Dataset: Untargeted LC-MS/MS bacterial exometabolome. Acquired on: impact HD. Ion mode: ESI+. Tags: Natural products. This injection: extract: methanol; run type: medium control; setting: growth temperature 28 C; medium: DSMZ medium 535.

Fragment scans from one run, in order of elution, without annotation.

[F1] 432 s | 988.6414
mz	Intensity
734.468	103
932.576	67
933.579	69
986.626	3123
988.642	10000

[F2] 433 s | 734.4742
mz	Intensity
120.926	867
163.976	2490
167.948	663
185.963	796
301.195	386
413.199	951
478.223	668
480.238	403
575.500	1768
576.506	433
597.484	1725
598.489	688
695.467	1190
734.475	10000

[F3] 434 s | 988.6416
mz	Intensity
587.548	56
734.477	129
735.475	77
760.491	153
905.569	96
907.588	239
908.593	73
930.569	87
932.591	57
933.579	108
986.626	4619
988.642	10000

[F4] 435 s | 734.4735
mz	Intensity
120.926	958
163.976	1611
167.947	722
185.961	726
299.181	388
301.193	473
413.199	757
415.214	394
478.226	630
575.501	1703
597.484	2039
598.488	422
695.463	727
734.474	10000

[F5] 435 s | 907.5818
mz	Intensity
124.048	114
163.979	53
186.967	51
247.144	140
587.546	83
734.475	272
735.477	181
760.484	189
761.497	56
849.509	105
851.521	74
852.522	105
905.568	3999
907.582	10000

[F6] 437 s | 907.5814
mz	Intensity
247.149	114
734.476	224
735.482	132
760.487	73
761.491	52
849.505	118
851.519	145
852.526	84
905.568	3247
907.582	10000

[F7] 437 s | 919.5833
mz	Intensity
163.977	63
734.473	281
735.473	113
738.505	52
739.507	57
863.523	168
864.522	79
919.583	10000

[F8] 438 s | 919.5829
mz	Intensity
734.474	184
735.476	81
863.522	171
864.518	96
919.582	10000

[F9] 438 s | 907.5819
mz	Intensity
124.046	119
247.144	97
587.550	69
734.473	259
735.478	89
760.498	110
851.521	154
852.527	76
853.518	68
905.564	2123
907.583	10000

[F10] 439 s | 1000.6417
mz	Intensity
337.089	478
338.097	128
685.433	113
734.475	299
735.489	91
760.496	97
919.584	1472
920.587	690
921.591	231
922.599	77
944.565	113
946.582	55
1000.642	10000

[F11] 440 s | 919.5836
mz	Intensity
734.470	104
863.516	164
864.519	93
919.583	10000

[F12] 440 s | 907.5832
mz	Intensity
124.047	125
184.860	96
247.147	172
685.443	113
686.437	63
734.476	278
735.483	87
760.495	143
765.476	68
849.485	68
851.514	200
852.524	138
905.566	1320
907.582	10000

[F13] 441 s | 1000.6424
mz	Intensity
337.093	635
338.096	84
685.430	139
734.481	483
735.474	86
736.478	113
760.489	289
919.581	5454
920.589	3066
921.589	615
922.594	113
1000.642	10000

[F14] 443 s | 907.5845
mz	Intensity
124.047	204
184.858	161
245.093	117
247.146	211
734.473	844
735.484	393
736.482	110
747.521	120
760.502	256
761.495	232
765.478	164
851.531	305
905.565	1500
907.582	10000

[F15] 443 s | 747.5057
mz	Intensity
186.966	107
197.052	75
279.134	65
323.138	94
393.202	88
587.543	116
686.453	110
689.423	123
691.440	242
692.449	118
693.453	71
745.489	2710
745.591	82
747.507	10000

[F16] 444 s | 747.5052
mz	Intensity
194.974	84
211.069	55
403.229	67
519.258	60
587.552	109
685.432	53
686.437	82
689.417	75
691.439	234
692.436	71
693.458	90
745.490	2303
745.614	64
747.505	10000

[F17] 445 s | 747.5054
mz	Intensity
86.046	51
107.925	59
587.548	65
686.449	55
689.421	146
690.431	76
691.441	315
692.442	163
693.462	128
745.491	1943
747.505	10000

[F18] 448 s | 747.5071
mz	Intensity
184.859	71
195.073	51
519.261	57
685.437	77
689.426	69
691.443	326
692.449	160
693.454	237
694.471	85
745.407	59
745.492	1902
747.506	10000

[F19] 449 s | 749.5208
mz	Intensity
519.262	94
587.547	113
671.388	88
685.439	165
691.441	195
692.440	119
693.458	306
694.464	94
746.493	616
747.506	8677
749.521	10000

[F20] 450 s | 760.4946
mz	Intensity
100.069	200
124.898	188
167.948	559
184.860	214
297.152	190
327.213	670
344.165	190
413.198	557
441.238	325
478.229	596
506.263	252
519.265	269
717.432	188
760.497	10000

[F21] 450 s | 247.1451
mz	Intensity
104.949	782
107.017	534
124.048	10000
125.053	482
148.052	2183
165.083	1075
166.977	964
184.859	1023

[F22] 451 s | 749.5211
mz	Intensity
519.254	99
587.551	79
685.436	91
686.441	70
691.437	201
693.453	312
694.462	137
695.466	60
746.497	268
747.505	5669
749.520	10000

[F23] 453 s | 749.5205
mz	Intensity
88.064	121
268.979	57
519.259	63
587.546	72
685.436	162
686.439	83
691.449	183
693.456	319
694.453	147
695.459	65
746.492	153
746.621	53
747.505	3364
749.521	10000

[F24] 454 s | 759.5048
mz	Intensity
100.071	233
104.949	175
167.947	350
184.859	251
185.963	256
299.177	182
327.212	250
328.212	175
413.195	367
478.224	609
506.260	228
703.446	536
717.443	166
759.503	10000

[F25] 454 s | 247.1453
mz	Intensity
80.898	786
104.948	958
107.017	542
124.047	10000
125.052	1519
148.054	1592
165.082	1110
184.859	1658
189.082	436

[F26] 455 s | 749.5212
mz	Intensity
184.859	80
228.958	76
519.262	176
587.541	126
685.440	126
686.439	139
691.441	159
693.457	350
694.467	107
695.477	68
746.496	128
746.586	90
747.506	2976
749.520	10000

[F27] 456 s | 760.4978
mz	Intensity
102.084	405
167.949	611
299.175	263
327.213	299
344.168	319
413.189	264
478.221	554
506.255	448
519.254	323
703.433	257
705.457	549
717.448	402
757.583	269
760.499	10000

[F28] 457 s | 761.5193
mz	Intensity
100.068	401
102.084	250
167.948	446
184.857	161
185.960	285
327.211	335
413.197	426
478.224	408
519.261	244
685.438	310
705.453	229
717.452	167
759.504	4917
761.516	10000

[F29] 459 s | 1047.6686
mz	Intensity
381.172	63
991.609	75
992.590	116
1047.669	10000

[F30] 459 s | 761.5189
mz	Intensity
100.067	210
102.085	242
167.949	320
185.965	241
299.177	303
413.195	409
478.224	466
519.253	300
663.453	227
685.441	374
705.460	343
759.506	2734
759.614	222
761.521	10000

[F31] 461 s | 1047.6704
mz	Intensity
734.478	53
991.610	144
992.611	57
1047.671	10000

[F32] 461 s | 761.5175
mz	Intensity
100.069	450
167.948	623
299.181	223
327.214	353
413.196	754
441.227	297
478.225	922
497.273	401
685.438	379
705.457	279
717.452	221
759.507	944
759.592	245
761.516	10000

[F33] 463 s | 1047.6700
mz	Intensity
1047.670	10000
1048.112	61

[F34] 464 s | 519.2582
mz	Intensity
104.948	365
123.005	179
175.003	168
176.037	227
181.054	197
184.859	353
217.022	195
437.193	185
517.238	179
517.304	220
517.371	458
517.430	216
517.466	185
519.259	10000

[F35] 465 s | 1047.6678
mz	Intensity
991.609	122
992.600	87
1047.669	10000

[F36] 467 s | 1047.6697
mz	Intensity
686.444	51
991.606	158
1047.668	10000

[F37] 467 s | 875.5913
mz	Intensity
185.960	77
186.964	111
211.068	69
217.083	230
381.172	83
519.322	70
712.497	83
734.473	569
735.474	293
736.474	92
760.493	106
819.526	107
873.577	1768
875.593	10000

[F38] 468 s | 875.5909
mz	Intensity
217.078	248
218.085	66
268.980	102
734.474	668
735.480	162
736.473	83
761.489	100
819.534	88
820.512	66
873.406	59
873.576	1909
874.056	58
875.592	10000

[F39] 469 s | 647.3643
mz	Intensity
181.056	182
184.858	242
196.966	202
228.963	163
303.058	164
307.200	170
337.087	327
585.530	170
587.553	323
608.419	1926
609.421	717
645.369	189
645.549	318
647.365	10000

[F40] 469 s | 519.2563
mz	Intensity
104.949	287
123.077	502
124.078	136
175.002	269
184.858	365
186.967	245
205.065	149
209.054	156
437.184	174
451.208	159
517.233	206
517.370	229
517.463	260
519.257	10000

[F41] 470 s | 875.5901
mz	Intensity
104.950	73
196.962	70
215.073	75
217.076	211
685.424	77
734.471	760
735.479	218
760.492	81
791.487	79
793.438	73
819.522	104
820.517	74
873.574	1503
875.590	10000

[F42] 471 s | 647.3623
mz	Intensity
104.951	285
137.020	222
184.856	319
337.090	546
587.546	317
588.539	196
608.419	3052
609.422	570
644.528	180
644.603	212
645.420	271
645.501	285
645.548	473
647.363	10000

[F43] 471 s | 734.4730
mz	Intensity
120.924	580
163.975	1945
167.948	657
185.960	776
299.177	537
413.196	746
478.222	870
575.501	1576
576.508	636
597.481	2100
598.483	584
695.464	1077
696.465	409
734.471	10000

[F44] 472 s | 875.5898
mz	Intensity
132.947	79
186.967	146
217.042	93
217.080	291
268.981	103
685.446	171
734.473	446
735.473	237
819.522	204
821.536	149
872.705	81
873.572	1654
873.736	111
875.590	10000

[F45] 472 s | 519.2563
mz	Intensity
104.950	281
132.946	176
162.020	178
181.059	145
184.857	225
186.968	258
197.048	150
291.062	152
379.228	197
437.191	140
517.253	170
517.360	352
517.458	165
519.258	10000

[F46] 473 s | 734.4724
mz	Intensity
120.926	980
145.962	400
163.976	2522
167.949	964
185.962	583
413.199	874
415.216	754
478.222	963
575.501	1726
576.512	483
597.482	1771
695.467	1150
696.465	406
734.474	10000

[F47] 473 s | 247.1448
mz	Intensity
80.898	530
104.950	592
107.015	634
124.047	10000
125.052	785
148.052	2039
165.082	812
166.975	661
184.862	1109

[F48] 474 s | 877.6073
mz	Intensity
123.001	103
217.045	115
217.082	296
685.437	93
734.479	352
735.484	178
761.499	103
819.527	85
821.549	146
873.567	198
874.588	426
875.494	156
875.592	5205
877.608	10000

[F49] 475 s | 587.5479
mz	Intensity
104.949	271
123.003	292
175.000	171
184.861	153
186.963	207
337.091	134
418.243	180
474.310	348
519.263	334
520.260	245
531.486	137
585.446	563
585.531	372
587.548	10000

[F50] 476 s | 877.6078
mz	Intensity
215.102	136
217.043	109
217.080	222
218.085	117
685.439	101
686.437	82
734.475	443
735.473	229
820.528	72
821.546	104
873.592	85
874.577	203
875.593	4292
877.608	10000

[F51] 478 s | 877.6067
mz	Intensity
186.967	117
193.054	113
215.102	135
217.056	143
217.079	614
233.092	105
493.668	97
685.445	118
734.475	493
735.474	232
821.531	147
874.576	154
875.590	3672
877.606	10000

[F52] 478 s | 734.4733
mz	Intensity
120.927	477
163.975	2228
167.948	722
184.860	367
185.962	786
301.192	377
413.197	946
478.224	617
480.245	369
575.498	1880
597.488	1826
695.462	883
732.450	406
734.473	10000

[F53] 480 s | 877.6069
mz	Intensity
209.051	220
215.099	412
217.045	343
217.080	1037
401.172	179
455.214	280
641.410	311
685.433	311
686.443	164
734.483	625
735.467	226
821.542	175
875.592	2883
877.607	10000

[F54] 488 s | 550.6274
mz	Intensity
104.949	170
123.000	103
132.951	138
166.980	104
184.857	142
209.922	116
223.070	171
237.080	117
277.121	138
295.131	131
298.323	139
385.165	104
548.613	161
550.627	10000

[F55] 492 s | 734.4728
mz	Intensity
120.927	712
163.977	2281
167.947	1187
218.977	361
301.197	358
413.202	984
414.202	399
478.235	430
575.503	1517
576.508	620
597.491	1625
598.491	956
695.467	1324
734.474	10000

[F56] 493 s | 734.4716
mz	Intensity
120.925	1304
163.975	2274
167.948	1075
185.959	970
299.175	836
301.190	582
478.229	1115
551.327	552
575.502	2224
597.483	1577
598.484	721
695.469	1572
731.610	806
734.473	10000

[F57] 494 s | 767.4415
mz	Intensity
100.069	185
102.083	871
209.918	110
519.257	110
520.264	114
685.438	10000
686.441	4817
687.446	1050
688.441	201
703.440	177
727.491	113
765.415	126
765.462	213
765.669	126

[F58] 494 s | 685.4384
mz	Intensity
685.439	10000

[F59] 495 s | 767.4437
mz	Intensity
100.067	184
102.085	1062
104.950	225
186.968	123
685.439	10000
686.442	4688
687.445	951
688.442	113
703.448	131
765.431	154

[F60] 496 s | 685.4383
mz	Intensity
685.438	10000

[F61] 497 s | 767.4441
mz	Intensity
102.084	602
104.065	112
104.949	126
685.438	10000
686.440	4575
687.442	1128
688.443	169
703.450	117

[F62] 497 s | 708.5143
mz	Intensity
120.926	765
163.976	2581
439.202	1321
495.261	7480
496.264	2399
549.486	2708
551.327	9619
552.330	4587
571.474	1729
607.392	9492
608.394	4509
663.454	10000
664.460	4985
665.470	1078

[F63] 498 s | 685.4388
mz	Intensity
685.438	10000

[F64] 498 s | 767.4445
mz	Intensity
102.084	601
104.949	188
685.438	10000
686.442	4905
687.443	1032
688.440	214

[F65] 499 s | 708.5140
mz	Intensity
163.977	2157
439.194	1171
495.264	7710
496.267	2302
549.487	1228
551.326	10000
552.331	4036
571.470	1914
607.390	8618
608.394	4514
663.458	6270
664.460	3599
665.461	1223
669.449	1296

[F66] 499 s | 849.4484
mz	Intensity
104.949	464
186.966	453
685.438	10000
686.442	4382
687.443	1033
688.448	146
703.454	123

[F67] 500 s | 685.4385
mz	Intensity
685.439	10000

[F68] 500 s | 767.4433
mz	Intensity
102.084	520
104.949	242
685.438	10000
686.441	4702
687.445	1069
688.452	169

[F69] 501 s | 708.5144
mz	Intensity
163.976	1954
439.196	1650
495.262	6821
496.265	2668
549.480	1559
551.328	9297
552.330	3296
553.331	757
571.473	1359
607.392	10000
608.394	4314
663.454	7656
664.459	3569
669.450	997

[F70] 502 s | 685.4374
mz	Intensity
685.437	10000

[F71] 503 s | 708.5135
mz	Intensity
120.927	1188
163.976	945
439.200	1024
495.259	7158
496.263	1952
549.485	1392
551.326	9463
552.327	3660
571.470	937
607.391	10000
608.395	4583
609.396	954
663.456	9028
664.459	3792

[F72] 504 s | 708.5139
mz	Intensity
163.976	2345
439.199	1672
495.259	8999
496.262	3000
549.485	1381
551.326	10000
552.329	3860
571.467	1562
607.388	9395
608.392	5020
609.401	958
663.454	9316
664.458	4268
665.458	1377

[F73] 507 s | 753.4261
mz	Intensity
88.065	870
90.043	276
132.950	105
551.325	267
552.326	128
607.392	201
663.449	232
664.454	120
685.436	10000
686.440	4407
687.444	1159
688.444	128
703.451	158

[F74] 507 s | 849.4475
mz	Intensity
104.949	497
186.966	522
685.438	10000
686.442	4170
687.445	1126
688.453	152
703.448	104

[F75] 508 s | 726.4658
mz	Intensity
685.438	10000
686.441	4910
687.445	1131
688.447	130

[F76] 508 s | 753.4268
mz	Intensity
86.048	126
88.065	1304
89.069	137
90.930	148
495.261	160
551.320	338
607.398	159
608.392	146
663.445	165
685.437	10000
686.441	4111
687.445	1010
688.447	135
703.453	178

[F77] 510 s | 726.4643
mz	Intensity
685.438	10000
686.441	4944
687.444	1099
688.448	151

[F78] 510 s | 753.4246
mz	Intensity
88.065	1591
90.044	197
209.057	218
495.268	178
519.258	199
551.320	401
607.391	254
608.389	254
663.451	231
685.438	10000
686.441	4402
687.442	1300
688.449	250
751.530	166

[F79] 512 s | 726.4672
mz	Intensity
685.440	10000
686.443	4780
687.446	1113
688.450	142

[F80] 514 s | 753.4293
mz	Intensity
88.064	1593
89.069	272
279.136	193
381.181	217
429.199	220
519.259	230
551.328	474
607.388	222
608.399	202
663.459	390
664.459	274
685.440	10000
686.444	4673
687.444	953

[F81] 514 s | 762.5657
mz	Intensity
100.068	2264
101.071	216
102.084	1851
104.063	182
495.256	196
551.322	299
552.334	197
607.389	457
608.392	278
663.458	342
664.455	160
685.439	10000
686.444	912
760.492	613

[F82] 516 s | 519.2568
mz	Intensity
123.000	177
123.076	243
160.985	169
166.977	146
186.966	190
193.055	201
221.054	156
251.102	152
371.154	148
409.172	173
459.232	154
461.246	196
517.375	475
519.257	10000

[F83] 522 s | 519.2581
mz	Intensity
123.002	248
123.080	403
132.949	257
175.002	204
237.086	192
251.110	255
439.222	199
446.387	219
447.394	243
516.362	216
517.268	282
517.379	660
517.469	235
519.258	10000

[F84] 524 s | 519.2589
mz	Intensity
104.950	421
107.924	254
123.005	203
123.077	226
186.967	210
197.050	201
255.097	184
437.183	231
444.378	212
459.341	294
517.301	349
517.376	616
517.464	229
519.260	10000

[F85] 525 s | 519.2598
mz	Intensity
123.002	423
123.077	307
163.043	273
175.004	333
193.055	348
235.072	423
235.109	255
237.087	237
444.383	237
517.306	279
517.342	389
517.381	392
517.461	341
519.257	10000

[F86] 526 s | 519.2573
mz	Intensity
123.077	386
124.081	186
183.032	229
196.966	177
197.051	188
209.057	195
223.075	202
235.102	211
349.191	184
446.386	285
516.439	173
517.242	258
517.368	679
519.257	10000

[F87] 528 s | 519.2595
mz	Intensity
123.078	429
175.005	185
181.052	291
191.037	202
209.049	300
271.097	188
351.164	188
363.170	244
373.231	192
446.403	284
459.337	281
517.282	188
517.376	905
519.258	10000

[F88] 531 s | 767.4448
mz	Intensity
102.085	2026
123.001	223
235.108	228
237.091	242
256.110	285
305.229	212
329.148	244
409.192	217
685.442	10000
686.444	4287
687.447	1205
688.437	228
765.430	540
765.513	252

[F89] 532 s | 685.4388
mz	Intensity
685.439	10000

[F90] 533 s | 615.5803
mz	Intensity
102.974	213
123.002	438
160.992	182
176.033	203
177.058	273
179.073	253
203.081	175
279.096	213
437.271	187
481.230	220
559.522	357
613.385	190
613.517	246
615.580	10000

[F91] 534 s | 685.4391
mz	Intensity
685.439	10000
